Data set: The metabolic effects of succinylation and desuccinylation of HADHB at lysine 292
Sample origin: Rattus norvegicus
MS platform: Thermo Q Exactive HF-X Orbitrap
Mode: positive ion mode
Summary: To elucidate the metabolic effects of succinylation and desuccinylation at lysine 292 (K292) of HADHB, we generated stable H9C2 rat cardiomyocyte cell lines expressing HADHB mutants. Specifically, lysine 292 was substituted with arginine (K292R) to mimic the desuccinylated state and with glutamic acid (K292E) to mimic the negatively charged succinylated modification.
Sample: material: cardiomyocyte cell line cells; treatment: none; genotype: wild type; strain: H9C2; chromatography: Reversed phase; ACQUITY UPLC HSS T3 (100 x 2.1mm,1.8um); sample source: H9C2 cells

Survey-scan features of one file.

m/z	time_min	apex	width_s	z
201.164	5.94	1.8e6	9	-
136.112	5.94	9.4e5	3	-
351.274	5.95	8.0e6	5	-
373.255	5.95	5.3e6	2	-
97.065	5.95	5.2e6	6	-
109.065	5.95	5.0e6	6	-
368.300	5.95	2.5e6	4	-
707.535	5.95	1.8e6	7	-
410.310	5.97	9.5e6	4	-
551.291	5.97	5.6e6	6	-
432.294	5.97	3.6e6	3	2
510.267	5.97	2.9e6	5	-
415.267	5.97	2.6e6	3	-
209.153	5.97	2.5e6	11	-
347.147	5.98	1.1e7	4	1
91.846	5.98	9.5e6	4	-
847.608	5.98	9.5e6	3	1
233.154	5.98	7.9e6	6	-
789.611	5.98	7.9e6	5	1
247.133	5.98	7.7e6	5	-
205.086	5.98	7.5e6	5	-
245.153	5.98	7.5e6	5	-
435.302	5.98	6.2e6	5	1
89.820	5.98	6.2e6	5	-
94.322	5.98	6.2e6	5	-
91.739	5.98	5.8e6	3	-
247.169	5.98	4.8e6	5	-
115.054	5.98	4.7e6	4	-
205.123	5.98	4.6e6	5	-
217.189	5.98	4.6e6	4	-
89.823	5.98	4.5e6	5	-
91.850	5.98	4.4e6	4	-
363.120	5.98	4.3e6	3	-
261.185	5.98	4.3e6	4	-
413.320	5.98	3.9e6	7	-
340.272	5.98	3.8e6	5	-
323.267	5.98	3.8e6	5	-
163.142	5.98	3.8e6	5	-
219.187	5.98	3.7e6	3	-
94.326	5.98	3.7e6	5	-
225.149	5.98	3.5e6	5	-
259.169	5.98	3.5e6	5	-
91.958	5.98	3.3e6	4	-
412.326	5.98	3.3e6	4	-
206.402	5.98	3.2e6	4	-
246.158	5.98	3.1e6	4	-
216.182	5.98	3.1e6	5	-
128.062	5.98	3.1e6	2	-
117.070	5.98	2.7e6	5	-
206.653	5.98	2.7e6	4	-
243.206	5.98	2.7e6	3	-
821.611	5.98	2.7e6	4	-
227.143	5.98	2.7e6	4	-
370.223	5.98	2.6e6	6	-
923.611	5.98	2.6e6	3	-
259.236	5.98	2.6e6	3	-
199.148	5.98	2.6e6	4	-
93.627	5.98	2.5e6	4	-
231.204	5.98	2.4e6	3	-
258.228	5.98	2.2e6	3	-
314.220	5.98	2.1e6	4	-
89.569	5.98	2.1e6	5	-
90.071	5.98	2.0e6	5	-
94.574	5.98	2.0e6	5	-
394.302	5.98	1.8e6	4	-
89.024	5.98	1.5e6	13	-
185.133	5.98	1.1e6	5	-
429.341	5.99	4.1e6	5	-
313.215	5.99	4.1e6	5	-
355.264	5.99	3.6e6	5	-
267.163	5.99	3.3e6	5	2
273.185	5.99	2.9e6	5	-
332.316	5.99	2.5e6	11	-
246.651	5.99	2.3e6	5	-
245.219	5.99	2.3e6	4	-
133.101	5.99	2.3e6	10	-
417.282	5.99	2.2e6	3	-
107.588	5.99	1.9e6	5	-
94.577	5.99	1.9e6	6	-
508.269	5.99	1.8e6	7	-
131.086	5.99	1.6e6	11	-
232.169	5.99	1.2e6	5	-
400.196	6.00	2.3e6	8	-
414.331	6.00	2.0e6	11	-
473.354	6.00	1.9e6	7	-
552.293	6.00	1.8e6	4	-
193.123	6.00	1.2e6	11	-
249.149	6.02	5.4e6	5	-
163.075	6.02	2.4e6	8	-
356.208	6.02	2.1e6	17	-
747.575	6.02	2.0e6	14	-
111.519	6.02	1.7e6	9	-
231.138	6.02	1.4e6	5	-
395.165	6.02	1.1e6	7	-
511.297	6.03	8.7e6	7	-
84.081	6.03	6.8e6	12	-
217.159	6.03	6.3e6	7	-
397.217	6.03	3.8e6	7	-
159.117	6.03	3.0e6	11	-
553.290	6.03	1.9e6	7	-
297.168	6.03	1.9e6	3	-
249.206	6.03	1.4e6	10	-
309.205	6.03	1.4e6	20	-
271.189	6.03	1.3e6	7	-
113.035	6.03	1.2e6	15	-
217.105	6.03	1.2e6	12	-
197.154	6.03	9.9e5	6	-
177.127	6.04	4.7e6	4	-
275.186	6.04	3.5e6	5	-
168.138	6.04	2.7e6	4	-
149.132	6.04	1.5e6	6	-
141.091	6.04	1.4e6	10	-
257.267	6.04	1.4e6	4	-
121.065	6.04	1.4e6	8	-
325.168	6.05	5.9e6	7	2
283.189	6.05	1.9e6	5	-
144.066	6.05	1.4e6	17	-
140.068	6.05	1.3e6	5	-
136.940	6.05	1.2e6	17	-
304.285	6.07	4.9e6	11	-
245.267	6.07	2.5e6	18	-
649.327	6.07	1.5e6	7	-
308.279	6.07	1.4e6	22	-
141.983	6.07	1.0e6	9	-
112.051	6.07	9.8e5	4	-
165.128	6.07	9.4e5	8	-
298.273	6.08	7.6e6	11	1
181.015	6.08	1.3e6	11	-
207.175	6.08	1.3e6	22	-
171.138	6.08	1.2e6	12	-
251.201	6.08	1.1e6	5	-
249.185	6.08	9.2e5	5	-
322.258	6.09	7.9e6	5	-
327.214	6.09	7.3e6	4	-
305.232	6.09	3.5e6	4	-
369.353	6.09	3.2e6	22	-
151.097	6.09	1.6e6	22	-
308.091	6.09	1.4e6	22	-
296.131	6.09	1.3e6	4	-
120.026	6.09	1.3e6	7	-
129.128	6.09	1.2e6	20	-
280.264	6.10	8.2e6	10	1
75.064	6.10	5.7e6	31	-
447.202	6.10	3.0e6	7	-
813.691	6.10	1.7e6	5	-
209.081	6.10	1.6e6	7	-
112.896	6.10	1.3e6	19	-
430.195	6.10	1.1e6	6	-
611.183	6.10	1.1e6	5	-
371.241	6.12	4.7e6	6	-
213.197	6.12	2.6e6	3	-
166.123	6.12	1.3e6	7	-
150.027	6.12	1.2e6	15	-
265.179	6.12	1.2e6	3	-
292.102	6.12	1.0e6	12	-
349.260	6.13	3.3e6	4	1
301.083	6.14	7.7e6	4	-
410.311	6.14	7.3e6	5	1
286.274	6.14	3.7e6	11	1
454.338	6.14	2.2e6	4	-
251.165	6.14	1.8e6	19	-
299.305	6.14	1.8e6	7	-
242.211	6.14	1.6e6	7	-
143.107	6.14	1.2e6	11	-
285.206	6.14	1.1e6	11	-
297.242	6.14	1.0e6	5	-
123.117	6.15	5.1e6	6	-
151.112	6.15	3.2e6	11	-
169.122	6.15	3.0e6	5	-
303.081	6.15	2.8e6	3	-
268.263	6.15	1.9e6	16	-
200.237	6.15	1.7e6	16	-
275.241	6.15	1.1e6	8	-
313.274	6.15	1.1e6	13	-
148.061	6.15	1.0e6	8	-
149.096	6.15	9.8e5	15	-
475.238	6.17	3.9e6	5	-
558.418	6.17	1.6e6	5	-
127.123	6.17	1.1e6	14	-
171.076	6.17	1.1e6	15	-
293.211	6.17	9.8e5	17	-
453.369	6.17	9.0e5	3	-
267.195	6.18	2.4e6	16	-
315.143	6.18	2.3e6	5	-
466.292	6.18	1.6e6	7	-
146.096	6.18	1.3e6	3	-
177.055	6.18	1.1e6	5	-
241.105	6.18	9.5e5	13	-
448.231	6.19	1.1e7	4	-
526.317	6.19	1.1e7	31	1
402.241	6.19	6.3e6	5	1
453.188	6.19	3.8e6	5	-
544.253	6.19	3.4e6	7	1
344.262	6.19	2.2e6	50	-
413.195	6.19	1.9e6	4	-
370.355	6.19	1.5e6	14	-
140.068	6.19	1.2e6	6	-
424.179	6.20	3.8e6	8	-
291.159	6.20	3.3e6	5	-
373.255	6.20	2.5e6	4	-
